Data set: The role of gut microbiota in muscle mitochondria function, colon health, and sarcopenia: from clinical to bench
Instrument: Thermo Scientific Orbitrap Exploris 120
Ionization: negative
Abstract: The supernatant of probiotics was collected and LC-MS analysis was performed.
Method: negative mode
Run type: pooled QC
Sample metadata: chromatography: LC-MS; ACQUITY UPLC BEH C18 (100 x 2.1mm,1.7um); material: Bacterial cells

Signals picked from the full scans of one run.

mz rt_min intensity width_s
677.3 2.47 2.4e5 3
416.2 2.47 2.0e5 9
566.3 2.47 1.5e5 4
388.2 2.47 1.2e5 4
605.3 2.47 1.1e5 5
381.2 2.47 1.1e5 3
291.1 2.48 2.4e6 3
519.3 2.48 7.4e5 3
371.2 2.48 6.6e5 9
450.2 2.48 6.1e5 5
477.2 2.48 6.1e5 4
687.3 2.48 5.4e5 4
263.1 2.48 3.3e5 5
619.3 2.48 3.2e5 4
473.2 2.48 2.5e5 4
639.4 2.48 2.0e5 6
774.4 2.48 1.9e5 3
365.1 2.48 1.4e5 7
266.1 2.48 1.2e5 4
691.3 2.48 1.1e5 7
222.0 2.49 1.2e6 7
214.1 2.49 1.2e6 5
196.1 2.49 6.4e5 5
585.3 2.49 3.0e5 4
121.0 2.49 2.3e5 19
285.2 2.49 1.9e5 3
355.2 2.49 8.7e4 10
745.4 2.50 2.5e6 4
183.1 2.50 1.9e6 5
184.1 2.50 1.9e6 5
405.2 2.50 1.7e6 4
554.3 2.50 6.2e5 5
715.4 2.50 5.4e5 3
503.3 2.50 4.1e5 3
380.2 2.50 4.1e5 7
469.2 2.50 3.7e5 7
490.2 2.50 3.4e5 3
271.1 2.50 3.1e5 9
471.2 2.50 2.3e5 4
657.3 2.50 1.7e5 4
281.2 2.50 1.6e5 9
417.2 2.50 1.6e5 8
269.2 2.50 1.2e5 9
332.1 2.51 1.4e6 3
274.1 2.51 1.3e6 3
611.3 2.51 1.3e6 3
429.2 2.51 1.0e6 5
347.1 2.51 8.3e5 5
560.2 2.51 6.9e5 3
478.2 2.51 4.5e5 3
800.5 2.51 3.5e5 3
604.3 2.51 2.5e5 5
752.4 2.51 1.3e5 4
562.3 2.51 1.3e5 4
641.3 2.51 1.1e5 5
193.0 2.53 2.1e6 7
223.1 2.53 1.0e6 3
479.2 2.53 7.2e5 3
570.3 2.53 7.0e5 3
602.3 2.53 2.0e5 5
476.3 2.53 2.0e5 7
580.3 2.53 7.8e4 7
299.1 2.54 2.0e6 5
387.2 2.54 6.6e5 3
306.1 2.54 6.3e5 5
726.4 2.54 5.3e5 3
767.5 2.54 5.2e5 3
296.1 2.54 5.1e5 4
260.1 2.54 4.5e5 3
247.1 2.54 3.6e5 5
191.0 2.54 3.6e5 9
390.2 2.54 3.3e5 3
148.0 2.54 3.1e5 4
634.3 2.54 3.0e5 3
465.2 2.54 2.1e5 5
370.1 2.54 1.8e5 4
685.3 2.54 1.6e5 2
212.1 2.54 1.5e5 5
675.4 2.54 1.2e5 3
553.3 2.54 7.7e4 4
105.0 2.55 9.7e5 7
357.1 2.55 5.1e5 6
563.3 2.55 4.3e5 4
463.3 2.55 3.0e5 5
788.4 2.55 2.4e5 5
447.2 2.55 2.1e5 9
635.3 2.55 2.0e5 5
575.3 2.55 9.6e4 7
468.1 2.56 1.5e6 3
174.1 2.56 1.2e6 8
507.0 2.56 8.9e5 3
381.1 2.56 8.5e5 5
576.3 2.56 6.7e5 3
224.1 2.56 6.6e5 5
425.2 2.56 6.2e5 3
696.4 2.56 4.2e5 6
659.3 2.56 3.2e5 4
509.0 2.56 2.6e5 2
588.3 2.56 2.3e5 9
181.1 2.56 1.9e5 5
530.3 2.56 1.8e5 5
238.1 2.56 1.6e5 3
237.1 2.56 1.2e5 3
289.1 2.56 1.0e5 3
798.4 2.56 8.5e4 5
516.2 2.57 2.1e6 6
514.3 2.57 8.5e5 3
336.2 2.57 7.0e5 5
234.1 2.57 6.5e5 4
348.1 2.57 6.0e5 3
256.1 2.57 5.2e5 5
146.0 2.57 3.1e5 5
99.0 2.57 2.5e5 5
350.2 2.57 2.3e5 3
293.2 2.57 1.5e5 3
682.4 2.57 1.4e5 3
485.3 2.57 1.1e5 3
245.1 2.58 2.3e6 5
568.3 2.58 9.3e5 3
503.3 2.58 6.9e5 3
579.3 2.58 3.6e5 5
359.1 2.58 3.6e5 3
95.0 2.58 2.8e5 7
492.2 2.58 2.6e5 3
265.1 2.58 2.6e5 3
361.1 2.58 2.2e5 3
597.3 2.58 2.0e5 2
258.1 2.58 1.7e5 3
88.0 2.59 2.2e6 6
511.3 2.59 6.3e5 4
219.1 2.59 6.0e5 2
169.1 2.59 4.9e5 3
671.3 2.59 2.2e5 3
225.1 2.59 1.9e5 3
83.0 2.59 1.8e5 5
112.1 2.59 1.5e5 4
86.0 2.59 1.4e5 5
607.3 2.60 2.2e6 3
387.2 2.60 2.0e6 4
300.2 2.60 1.5e6 5
263.9 2.60 3.0e5 3
266.1 2.60 2.9e5 3
288.2 2.61 2.1e6 4
506.3 2.61 2.0e6 5
103.0 2.61 1.7e6 3
480.2 2.61 1.2e6 3
142.1 2.61 1.1e6 5
380.2 2.61 1.1e6 7
423.2 2.61 9.1e5 6
577.3 2.61 8.0e5 3
207.1 2.61 7.9e5 9
246.1 2.61 7.9e5 4
378.2 2.61 7.0e5 3
512.3 2.61 6.1e5 9
498.3 2.61 4.9e5 5
244.1 2.61 4.7e5 8
572.3 2.61 4.6e5 3
233.1 2.61 3.9e5 8
556.3 2.61 3.9e5 4
153.1 2.61 3.0e5 5
451.2 2.61 2.9e5 3
275.1 2.62 2.5e6 3
351.1 2.62 1.6e6 3
192.1 2.62 1.3e6 3
255.2 2.62 8.7e5 17
455.2 2.62 7.8e5 4
740.4 2.62 4.9e5 3
538.3 2.62 3.4e5 7
483.2 2.62 2.4e5 5
471.2 2.64 2.3e6 3
72.0 2.64 1.7e6 3
452.2 2.64 1.0e6 6
469.3 2.64 1.0e6 3
526.3 2.64 9.2e5 5
415.2 2.64 8.5e5 7
545.3 2.64 8.1e5 5
338.2 2.64 7.3e5 8
262.1 2.64 7.1e5 7
270.1 2.64 6.9e5 7
125.0 2.64 2.7e5 5
235.1 2.65 2.3e6 3
290.1 2.65 1.6e6 4
600.2 2.65 1.3e6 3
229.1 2.65 1.2e6 5
255.1 2.65 1.1e6 6
437.3 2.65 1.0e6 11
417.2 2.65 9.2e5 7
484.3 2.65 8.2e5 5
487.2 2.65 7.5e5 4
358.2 2.65 6.5e5 7
454.3 2.65 6.2e5 7
257.1 2.65 5.5e5 5
458.3 2.65 4.0e5 7
518.2 2.65 2.1e5 6
253.1 2.66 1.3e6 3
129.1 2.66 7.3e5 7
240.1 2.66 5.4e5 5
263.1 2.67 1.8e6 4
252.1 2.67 1.7e6 4
426.2 2.67 1.6e6 3
375.2 2.67 1.5e6 3
461.2 2.67 1.4e6 3
155.1 2.67 1.1e6 4
356.1 2.67 9.9e5 7
309.1 2.67 6.0e5 7
158.1 2.68 2.5e6 4
531.3 2.68 1.9e6 3
637.4 2.68 1.5e6 3
241.1 2.68 1.5e6 3
482.2 2.68 1.3e6 4
462.2 2.68 8.5e5 7
439.2 2.68 6.3e5 5
520.3 2.68 5.7e5 6
470.2 2.68 5.1e5 9
477.3 2.68 4.6e5 6
508.3 2.68 3.8e5 4
357.2 2.69 2.5e6 15
259.1 2.69 2.1e6 3
157.1 2.69 8.9e5 5
763.5 2.69 6.9e5 5
601.4 2.69 6.7e5 5
486.3 2.69 5.7e5 4
510.2 2.69 3.4e5 5
478.2 2.69 2.9e5 5
631.3 2.69 2.5e5 5
322.1 2.70 1.1e6 4
405.2 2.70 9.2e5 7
438.2 2.70 7.8e5 5
573.3 2.70 4.7e5 3
348.2 2.70 3.7e5 2
678.4 2.70 2.5e5 3
542.3 2.70 1.9e5 3
546.3 2.71 9.0e5 2
399.1 2.71 6.5e5 2
418.2 2.71 2.9e5 3
781.4 2.71 1.8e5 3
277.1 2.72 1.5e6 3
205.1 2.72 1.3e6 6
250.1 2.72 1.2e6 3
307.1 2.72 1.0e6 5
360.1 2.72 3.9e5 8
171.1 2.72 2.7e5 2
156.1 2.72 2.6e5 3
281.2 2.72 2.2e5 15
246.1 2.73 8.8e5 3
174.1 2.73 6.6e5 6
134.1 2.73 2.4e5 3
699.4 2.73 1.4e5 3
378.2 2.73 1.4e5 3
278.1 2.75 1.9e6 4
153.0 2.75 1.4e6 5
74.0 2.75 6.2e5 5
98.0 2.75 3.8e5 8
627.4 2.75 3.2e5 3
352.2 2.75 1.8e5 3
103.0 2.76 1.1e6 3
540.3 2.76 2.3e5 3
503.3 2.76 2.2e5 3
340.1 2.76 2.0e5 5
749.5 2.76 1.7e5 5
231.9 2.77 1.2e6 4
268.2 2.77 1.1e6 3
373.2 2.77 9.1e5 12
377.2 2.77 7.9e5 3
247.2 2.77 7.4e5 3
338.1 2.77 6.9e5 3
260.1 2.77 6.5e5 3
423.2 2.77 2.8e5 3
553.3 2.77 1.3e5 6
184.1 2.77 1.1e5 6
435.2 2.78 1.7e6 3
261.1 2.78 1.5e6 3
376.2 2.78 8.5e5 3
283.2 2.78 8.2e5 5
407.2 2.78 7.9e5 3
181.1 2.78 7.8e5 3
282.1 2.78 7.1e5 3
270.1 2.78 6.4e5 7
480.3 2.78 5.3e5 4
601.4 2.78 3.9e5 3
351.2 2.78 3.1e5 2
788.5 2.78 2.0e5 4
233.9 2.78 1.4e5 4
389.2 2.79 1.4e6 3
126.0 2.79 1.3e6 4
390.2 2.79 8.9e5 3
438.2 2.79 6.3e5 3
331.1 2.79 4.0e5 4
476.3 2.79 3.3e5 3
361.1 2.79 2.2e5 4
673.3 2.79 8.1e4 3
277.1 2.80 2.4e6 7
193.0 2.80 2.3e6 17
144.0 2.80 2.3e6 4
114.0 2.80 2.0e6 3
304.0 2.80 1.9e6 3
492.3 2.80 1.2e6 3
301.1 2.80 1.1e6 5
172.1 2.80 1.0e6 3
322.1 2.80 7.0e5 4
617.3 2.80 5.3e5 7
498.3 2.80 4.4e5 7
294.1 2.80 3.0e5 2
82.0 2.80 2.3e5 4
345.1 2.80 2.3e5 6
600.3 2.80 1.9e5 12
497.3 2.80 1.6e5 4
349.1 2.81 1.6e6 3
366.2 2.81 1.4e6 4
367.1 2.81 1.3e6 5
551.3 2.81 1.1e6 7
224.1 2.81 8.0e5 3
283.3 2.81 4.6e5 11
167.1 2.81 4.5e5 2
290.1 2.81 2.5e5 4
421.2 2.81 2.1e5 5
317.1 2.81 2.0e5 5
72.1 2.81 1.4e5 4
595.3 2.81 9.9e4 6
545.3 2.82 2.3e6 5
274.0 2.82 1.5e6 4
281.1 2.82 1.4e6 3
512.3 2.82 7.8e5 3
623.3 2.82 6.4e5 5
431.2 2.82 5.7e5 3
449.2 2.82 2.3e5 3
744.4 2.82 2.0e5 3
175.1 2.82 1.8e5 7
902.4 2.82 1.8e5 3
127.0 2.82 8.9e4 3
387.2 2.83 5.1e5 3
474.3 2.83 3.4e5 5
857.4 2.83 3.1e5 3
207.1 2.84 2.1e6 8
241.1 2.84 1.8e6 4
364.1 2.84 9.8e5 3
245.1 2.84 7.7e5 3
473.2 2.84 5.9e5 4
475.2 2.84 5.5e5 3
442.2 2.84 5.5e5 3
443.2 2.84 5.5e5 3
72.4 2.84 3.7e5 3
692.3 2.84 3.6e5 3
587.3 2.84 3.3e5 5
515.3 2.84 3.0e5 3
570.2 2.84 2.3e5 4
665.4 2.84 2.2e5 4
556.3 2.84 2.1e5 3
198.1 2.84 1.3e5 9
742.4 2.84 1.3e5 3
117.0 2.84 1.2e5 5
269.2 2.84 1.2e5 5
313.1 2.84 1.1e5 5
237.1 2.86 2.3e6 3
251.1 2.86 2.2e6 3
613.3 2.86 1.8e6 3
72.3 2.86 1.3e6 3
564.2 2.86 1.2e6 3
264.1 2.86 1.2e6 3
647.3 2.86 1.2e6 4
979.5 2.86 8.6e5 2
956.4 2.86 7.7e5 3
560.3 2.86 6.8e5 4
470.3 2.86 5.2e5 3
661.3 2.86 4.9e5 6
624.2 2.86 4.8e5 4
392.2 2.86 4.4e5 6
606.3 2.86 3.4e5 4
182.0 2.86 2.9e5 5
671.3 2.86 2.8e5 3
522.2 2.86 2.0e5 3
256.2 2.86 1.8e5 7
698.3 2.86 1.7e5 3
718.3 2.86 1.4e5 3
732.4 2.86 1.3e5 4
728.3 2.86 1.2e5 3
159.0 2.86 1.2e5 6
150.0 2.87 1.7e6 4
413.2 2.87 1.1e6 7
111.0 2.87 9.0e5 3
100.0 2.87 7.9e5 4
74.0 2.87 7.7e5 4
590.2 2.87 6.6e5 3
472.2 2.87 5.4e5 3
524.3 2.87 4.6e5 4
362.1 2.87 2.9e5 3
569.3 2.87 2.5e5 5
209.1 2.87 2.3e5 6
485.2 2.87 2.0e5 9
358.2 2.87 1.5e5 8
579.2 2.87 1.1e5 4
102.0 2.88 2.3e6 4
516.3 2.88 1.8e6 4
142.1 2.88 1.5e6 3
455.3 2.88 1.3e6 3
141.0 2.88 7.8e5 15
404.2 2.88 3.1e5 4
195.1 2.88 2.7e5 10
270.1 2.89 8.6e5 13
347.1 2.89 7.4e5 6
